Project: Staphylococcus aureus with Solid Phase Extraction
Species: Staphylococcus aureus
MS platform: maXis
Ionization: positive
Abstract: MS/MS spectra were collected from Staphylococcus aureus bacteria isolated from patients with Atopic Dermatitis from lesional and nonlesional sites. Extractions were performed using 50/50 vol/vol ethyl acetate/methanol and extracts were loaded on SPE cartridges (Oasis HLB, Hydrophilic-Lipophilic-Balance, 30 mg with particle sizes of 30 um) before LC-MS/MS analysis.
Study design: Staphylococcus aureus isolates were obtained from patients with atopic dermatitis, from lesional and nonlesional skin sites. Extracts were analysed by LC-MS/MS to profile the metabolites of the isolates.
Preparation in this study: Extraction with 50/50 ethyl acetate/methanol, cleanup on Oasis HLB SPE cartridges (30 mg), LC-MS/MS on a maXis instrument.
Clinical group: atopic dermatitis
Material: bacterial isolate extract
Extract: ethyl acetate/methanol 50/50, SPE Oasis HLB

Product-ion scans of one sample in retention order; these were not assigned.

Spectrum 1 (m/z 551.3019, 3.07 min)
Peak,Ion m/z,RelativeIntensity
1,155.1216,113
2,183.1145,110
3,200.1387,999
4,215.1415,260
5,228.1317,423
6,229.1577,165
7,250.1122,158
8,326.2084,886
9,327.2139,102
10,437.7419,122

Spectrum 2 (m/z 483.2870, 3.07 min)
Peak,Ion m/z,RelativeIntensity
1,181.0969,75
2,211.1422,126
3,215.1392,999
4,216.1418,122
5,248.0027,75
6,278.1063,62
7,308.2121,71
8,316.1814,125
9,376.2092,66
10,394.2205,67

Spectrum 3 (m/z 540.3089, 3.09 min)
Peak,Ion m/z,RelativeIntensity
1,183.1077,48
2,200.1381,523
3,215.1390,999
4,216.1465,92
5,228.1332,269
6,308.1983,93
7,316.1851,122
8,409.2333,49
9,427.2495,51
10,537.3053,43

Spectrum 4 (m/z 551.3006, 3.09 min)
Peak,Ion m/z,RelativeIntensity
1,200.1391,432
2,201.1443,105
3,215.1434,164
4,228.1344,215
5,229.1541,412
6,294.1429,93
7,325.1867,94
8,326.2072,999
9,389.2210,90
10,437.7462,150

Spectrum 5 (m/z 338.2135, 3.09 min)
Peak,Ion m/z,RelativeIntensity
1,116.0683,999
2,117.0674,256
3,178.1307,197
4,220.1067,197
5,229.1530,213
6,237.1372,267
7,239.1360,275
8,261.1337,418
9,285.1211,260
10,299.1812,217

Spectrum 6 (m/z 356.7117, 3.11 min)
Peak,Ion m/z,RelativeIntensity
1,133.1049,69
2,153.0978,100
3,202.1032,135
4,229.1562,999
5,230.1584,72
6,240.1384,83
7,241.1333,89
8,245.1429,82
9,292.1745,133
10,320.1753,87

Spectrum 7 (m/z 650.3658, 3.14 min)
Peak,Ion m/z,RelativeIntensity
1,213.0904,127
2,226.1191,432
3,230.1125,999
4,231.1168,168
5,266.1300,128
6,339.2024,113
7,428.2140,371
8,468.2451,322
9,536.2515,189
10,650.3682,162

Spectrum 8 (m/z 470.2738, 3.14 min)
Peak,Ion m/z,RelativeIntensity
1,85.0832,31
2,127.0908,30
3,157.0982,30
4,217.1317,79
5,229.1530,999
6,245.0674,30
7,245.1254,107
8,410.2491,76
9,411.2538,43
10,470.2738,34

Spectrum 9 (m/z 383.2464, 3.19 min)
Peak,Ion m/z,RelativeIntensity
1,169.1348,154
2,183.1516,75
3,185.1679,266
4,211.1442,78
5,213.1600,283
6,227.1022,74
7,244.1291,999
8,245.1371,172
9,310.2129,77
10,311.2111,75

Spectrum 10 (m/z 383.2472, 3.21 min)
Peak,Ion m/z,RelativeIntensity
1,130.0499,108
2,169.0873,131
3,169.1307,261
4,185.1629,483
5,211.1226,111
6,213.1631,320
7,214.1553,127
8,244.1286,999
9,245.1322,224
10,326.2398,125

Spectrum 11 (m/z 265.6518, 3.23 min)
Peak,Ion m/z,RelativeIntensity
1,86.0977,999
2,120.0841,268
3,121.0796,230
4,127.0863,354
5,132.1021,288
6,155.0832,843
7,200.0997,140
8,217.1310,180
9,229.1519,265
10,252.1318,136

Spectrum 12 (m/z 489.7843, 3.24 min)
Peak,Ion m/z,RelativeIntensity
1,173.1307,235
2,198.1130,63
3,203.0996,63
4,226.1162,154
5,229.1537,342
6,243.1037,65
7,326.2068,999
8,327.2119,210
9,340.1610,187
10,453.2485,173

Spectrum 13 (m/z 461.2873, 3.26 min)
Peak,Ion m/z,RelativeIntensity
1,110.0726,333
2,126.0489,174
3,178.1251,165
4,182.0808,196
5,190.1316,165
6,223.1302,302
7,223.1548,635
8,251.1506,999
9,434.3028,185
10,461.2908,339

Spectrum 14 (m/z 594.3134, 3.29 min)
Peak,Ion m/z,RelativeIntensity
1,217.1313,181
2,235.1434,158
3,300.1151,188
4,317.1443,999
5,318.1287,211
6,337.2287,291
7,338.2261,230
8,365.2299,173
9,434.2773,180
10,479.2747,161

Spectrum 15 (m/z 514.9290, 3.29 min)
Peak,Ion m/z,RelativeIntensity
1,171.1459,183
2,173.1255,908
3,199.1395,159
4,201.1223,483
5,215.1406,183
6,216.1385,160
7,229.1521,162
8,245.1131,999
9,246.1182,264
10,512.2382,164

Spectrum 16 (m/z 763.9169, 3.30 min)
Peak,Ion m/z,RelativeIntensity
1,199.1097,205
2,215.1369,999
3,226.1149,302
4,298.1707,197
5,299.1232,177
6,340.1588,695
7,357.2147,199
8,410.2068,181
9,425.2552,201
10,454.2638,235

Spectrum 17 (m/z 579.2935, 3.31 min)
Peak,Ion m/z,RelativeIntensity
1,219.1458,130
2,229.1546,999
3,230.1167,198
4,240.1700,129
5,263.1375,471
6,287.1388,368
7,326.1947,158
8,409.1696,137
9,440.2478,423
10,441.2432,135

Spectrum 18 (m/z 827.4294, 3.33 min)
Peak,Ion m/z,RelativeIntensity
1,230.1152,999
2,252.9132,510
3,264.8905,634
4,266.8807,634
5,288.1292,599
6,365.2112,530
7,440.2550,648
8,474.2171,579
9,574.7528,537
10,581.9407,634

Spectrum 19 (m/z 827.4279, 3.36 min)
Peak,Ion m/z,RelativeIntensity
1,229.1549,999
2,230.1180,762
3,265.9002,566
4,309.1542,341
5,337.2315,471
6,365.2191,562
7,440.2514,641
8,581.9468,712
9,594.3392,362
10,693.9472,687

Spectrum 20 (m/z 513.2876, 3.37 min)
Peak,Ion m/z,RelativeIntensity
1,171.1492,162
2,195.1114,47
3,199.1452,242
4,245.1131,999
5,246.1169,106
6,342.1825,86
7,414.2223,34
8,427.2725,40
9,455.2634,86
10,472.2906,36

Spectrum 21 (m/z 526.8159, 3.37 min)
Peak,Ion m/z,RelativeIntensity
1,171.1112,83
2,171.1465,72
3,185.1291,67
4,199.1458,72
5,229.1538,999
6,230.1618,170
7,284.1992,69
8,410.2486,79
9,425.2084,97
10,526.8143,352

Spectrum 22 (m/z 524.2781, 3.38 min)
Peak,Ion m/z,RelativeIntensity
1,143.1215,71
2,155.0828,98
3,169.1326,72
4,171.1508,168
5,199.1421,106
6,229.1548,999
7,230.1570,145
8,239.1460,76
9,425.2072,138
10,430.2588,67

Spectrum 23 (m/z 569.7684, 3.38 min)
Peak,Ion m/z,RelativeIntensity
1,118.0862,422
2,181.1323,427
3,197.1329,592
4,230.1126,814
5,233.1377,407
6,235.1577,397
7,473.2823,669
8,525.2616,654
9,526.2655,469
10,569.7745,999

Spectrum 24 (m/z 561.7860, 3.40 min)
Peak,Ion m/z,RelativeIntensity
1,136.0734,257
2,217.1352,288
3,230.1162,328
4,235.1429,999
5,245.1277,362
6,263.1096,267
7,263.1403,784
8,264.1484,515
9,359.2162,300
10,527.2948,429

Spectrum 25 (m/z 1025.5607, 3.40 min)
Peak,Ion m/z,RelativeIntensity
1,245.1305,557
2,342.1884,362
3,455.2616,563
4,472.2985,261
5,583.3299,893
6,654.3897,278
7,682.3749,298
8,781.4496,287
9,827.4267,309
10,1025.5675,999

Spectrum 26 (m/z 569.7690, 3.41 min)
Peak,Ion m/z,RelativeIntensity
1,159.0781,101
2,226.1178,98
3,230.1126,999
4,306.1150,87
5,309.1964,85
6,424.4746,172
7,468.2203,166
8,525.2670,89
9,547.5211,87
10,568.2620,101

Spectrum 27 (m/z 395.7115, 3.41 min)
Peak,Ion m/z,RelativeIntensity
1,86.1001,328
2,120.0790,118
3,188.1080,120
4,217.1294,324
5,229.1573,999
6,233.1329,263
7,245.1283,278
8,261.1197,239
9,290.1552,145
10,383.2169,120

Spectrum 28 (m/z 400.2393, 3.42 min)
Peak,Ion m/z,RelativeIntensity
1,110.0774,274
2,132.1034,283
3,159.0951,279
4,166.0816,382
5,169.1429,279
6,185.1661,373
7,213.1587,999
8,277.1201,432
9,375.1859,310
10,391.1951,347

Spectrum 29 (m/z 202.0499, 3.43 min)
Peak,Ion m/z,RelativeIntensity
1,159.0781,114
2,202.0486,999

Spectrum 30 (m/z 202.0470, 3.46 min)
Peak,Ion m/z,RelativeIntensity
1,134.0393,97
2,143.0782,125
3,143.1058,31
4,179.0269,137
5,202.0474,999

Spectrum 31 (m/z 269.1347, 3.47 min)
Peak,Ion m/z,RelativeIntensity
1,151.0650,115
2,269.1350,999

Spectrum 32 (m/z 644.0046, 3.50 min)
Peak,Ion m/z,RelativeIntensity
1,110.0716,234
2,171.9051,272
3,182.0577,208
4,186.1289,279
5,213.1275,720
6,300.1890,204
7,467.2454,191
8,529.2570,201
9,639.3771,250
10,643.9951,999

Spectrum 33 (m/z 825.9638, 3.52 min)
Peak,Ion m/z,RelativeIntensity
1,213.1263,93
2,244.1223,153
3,263.9026,123
4,270.9357,95
5,301.1229,90
6,337.8978,86
7,339.8878,96
8,581.9227,151
9,693.9330,132
10,825.9695,999

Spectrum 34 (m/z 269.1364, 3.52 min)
Peak,Ion m/z,RelativeIntensity
1,197.1108,78
2,211.0910,81
3,225.1541,138
4,269.1358,999

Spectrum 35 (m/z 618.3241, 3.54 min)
Peak,Ion m/z,RelativeIntensity
1,136.0793,244
2,185.1648,471
3,213.1596,877
4,229.1576,298
5,230.1130,999
6,248.9181,253
7,359.2002,289
8,393.9738,253
9,512.2452,230
10,540.0098,357

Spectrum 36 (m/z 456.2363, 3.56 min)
Peak,Ion m/z,RelativeIntensity
1,136.0761,664
2,137.0777,108
3,235.1412,999
4,236.1456,124
5,263.1381,879
6,264.1476,132
7,292.1275,166
8,383.2239,96
9,405.2115,160
10,439.1946,210

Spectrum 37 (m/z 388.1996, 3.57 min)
Peak,Ion m/z,RelativeIntensity
1,171.1276,266
2,171.1482,999
3,172.1585,276
4,199.1412,463
5,217.0285,340
6,227.0965,295
7,276.1198,290
8,291.0735,251
9,333.0771,694
10,388.1980,330

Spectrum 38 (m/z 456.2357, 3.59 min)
Peak,Ion m/z,RelativeIntensity
1,136.0754,424
2,229.1334,123
3,235.1435,849
4,236.1403,262
5,263.1403,999
6,264.1405,135
7,265.1448,123
8,394.1910,120
9,405.2198,275
10,439.1998,175

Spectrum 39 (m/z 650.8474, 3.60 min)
Peak,Ion m/z,RelativeIntensity
1,173.1276,160
2,201.1229,266
3,213.0851,140
4,230.1120,999
5,231.1140,96
6,300.1913,242
7,337.2231,145
8,360.1878,102
9,376.2110,98
10,463.2581,302

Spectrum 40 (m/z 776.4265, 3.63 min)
Peak,Ion m/z,RelativeIntensity
1,197.1282,116
2,230.1193,163
3,245.1134,999
4,331.1493,89
5,342.1837,132
6,395.2610,127
7,584.3262,94
8,627.3632,91
9,725.4218,456
10,726.4163,105

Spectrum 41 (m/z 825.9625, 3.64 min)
Peak,Ion m/z,RelativeIntensity
1,147.0516,216
2,218.9083,180
3,248.9229,308
4,273.1028,170
5,342.1603,223
6,358.8936,244
7,412.2270,170
8,495.2420,167
9,693.9398,211
10,825.9612,999

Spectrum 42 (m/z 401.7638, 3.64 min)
Peak,Ion m/z,RelativeIntensity
1,116.0635,214
2,151.1143,282
3,183.1659,233
4,229.1532,999
5,251.1440,285
6,274.1395,173
7,330.1879,154
8,343.2260,146
9,359.1892,218
10,364.2419,173

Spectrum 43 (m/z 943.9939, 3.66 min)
Peak,Ion m/z,RelativeIntensity
1,212.1048,96
2,315.1011,95
3,344.1979,102
4,361.1260,133
5,397.2269,118
6,424.1515,129
7,539.0273,96
8,687.3499,106
9,810.8333,96
10,943.9986,999

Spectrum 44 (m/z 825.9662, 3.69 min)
Peak,Ion m/z,RelativeIntensity
1,247.8278,38
2,247.9290,61
3,302.0035,46
4,535.3337,46
5,553.3333,44
6,581.9301,71
7,594.3291,44
8,693.9620,89
9,709.3873,38
10,825.9674,999

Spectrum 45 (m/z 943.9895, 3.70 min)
Peak,Ion m/z,RelativeIntensity
1,223.1088,86
2,230.1117,104
3,274.0914,107
4,306.8521,94
5,341.1798,105
6,349.1544,111
7,397.1477,86
8,469.1526,94
9,534.2731,115
10,943.9913,999

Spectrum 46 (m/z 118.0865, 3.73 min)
Peak,Ion m/z,RelativeIntensity
1,100.0376,151
2,118.0848,999

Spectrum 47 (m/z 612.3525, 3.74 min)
Peak,Ion m/z,RelativeIntensity
1,171.1479,453
2,199.1435,999
3,227.1100,394
4,245.1151,263
5,298.2112,772
6,344.1766,896
7,345.1813,387
8,349.9651,197
9,472.2946,253
10,554.3212,204

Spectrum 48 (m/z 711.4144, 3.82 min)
Peak,Ion m/z,RelativeIntensity
1,199.1088,162
2,227.1023,320
3,228.1032,175
4,298.1786,134
5,342.1837,118
6,344.1814,999
7,345.1827,143
8,355.1594,120
9,397.2428,126
10,496.3086,337

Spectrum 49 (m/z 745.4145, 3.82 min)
Peak,Ion m/z,RelativeIntensity
1,86.0972,165
2,125.1109,170
3,169.1338,446
4,170.1381,218
5,197.1306,173
6,229.1547,999
7,339.2431,162
8,550.2883,390
9,686.4045,181
10,687.4163,321

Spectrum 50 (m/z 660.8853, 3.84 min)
Peak,Ion m/z,RelativeIntensity
1,197.1264,99
2,199.1073,104
3,227.1034,156
4,245.1260,171
5,342.1835,99
6,344.1803,999
7,345.1843,222
8,395.2679,502
9,472.2419,206
10,583.3272,162

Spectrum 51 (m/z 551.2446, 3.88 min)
Peak,Ion m/z,RelativeIntensity
1,166.9406,196
2,200.1395,196
3,222.0206,182
4,228.1339,170
5,255.1098,175
6,420.1554,263
7,438.1624,311
8,505.2402,211
9,533.2396,175
10,551.2480,999

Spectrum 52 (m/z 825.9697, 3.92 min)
Peak,Ion m/z,RelativeIntensity
1,245.1148,104
2,245.8913,183
3,274.1582,100
4,382.1969,101
5,419.1906,136
6,424.2552,116
7,581.9472,117
8,693.9583,132
9,822.0069,119
10,825.9681,999

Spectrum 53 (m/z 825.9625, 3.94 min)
Peak,Ion m/z,RelativeIntensity
1,229.1652,96
2,337.8943,164
3,357.8954,83
4,365.1790,97
5,377.2228,110
6,396.2030,81
7,566.2887,78
8,581.9381,154
9,583.9769,90
10,825.9652,999

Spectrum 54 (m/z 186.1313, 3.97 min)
Peak,Ion m/z,RelativeIntensity
1,99.0317,63
2,123.1177,173
3,145.1043,121
4,163.1155,999
5,164.1180,382
6,165.1190,168
7,181.1305,138

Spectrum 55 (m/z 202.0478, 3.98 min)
Peak,Ion m/z,RelativeIntensity
1,103.0426,148
2,142.0501,29
3,156.1075,141
4,162.0060,71
5,173.1701,91
6,179.9819,133
7,197.0012,88
8,202.0464,999

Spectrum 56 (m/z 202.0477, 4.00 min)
Peak,Ion m/z,RelativeIntensity
1,155.9781,617
2,178.9767,999
3,186.1001,705
4,187.1017,529

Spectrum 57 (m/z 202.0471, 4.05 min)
Peak,Ion m/z,RelativeIntensity
1,115.9859,85
2,116.9717,56
3,177.9597,74
4,178.9778,64
5,182.0269,112
6,202.0462,999

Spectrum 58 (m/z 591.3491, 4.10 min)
Peak,Ion m/z,RelativeIntensity
1,116.0615,115
2,166.0942,59
3,230.0796,61
4,233.1240,135
5,239.0558,62
6,278.1487,68
7,278.1896,999
8,279.1977,62
9,340.9015,64
10,413.1268,61

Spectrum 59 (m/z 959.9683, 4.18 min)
Peak,Ion m/z,RelativeIntensity
1,140.0616,226
2,155.0681,174
3,226.1103,178
4,238.9525,178
5,269.1363,174
6,285.1838,164
7,367.0947,153
8,718.9194,157
9,957.9826,487
10,959.9682,999

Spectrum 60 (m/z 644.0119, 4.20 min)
Peak,Ion m/z,RelativeIntensity
1,231.1208,105
2,249.1397,171
3,326.9262,115
4,358.8504,96
5,405.0690,100
6,422.2361,109
7,425.2339,124
8,576.9474,103
9,604.9808,107
10,644.0072,999
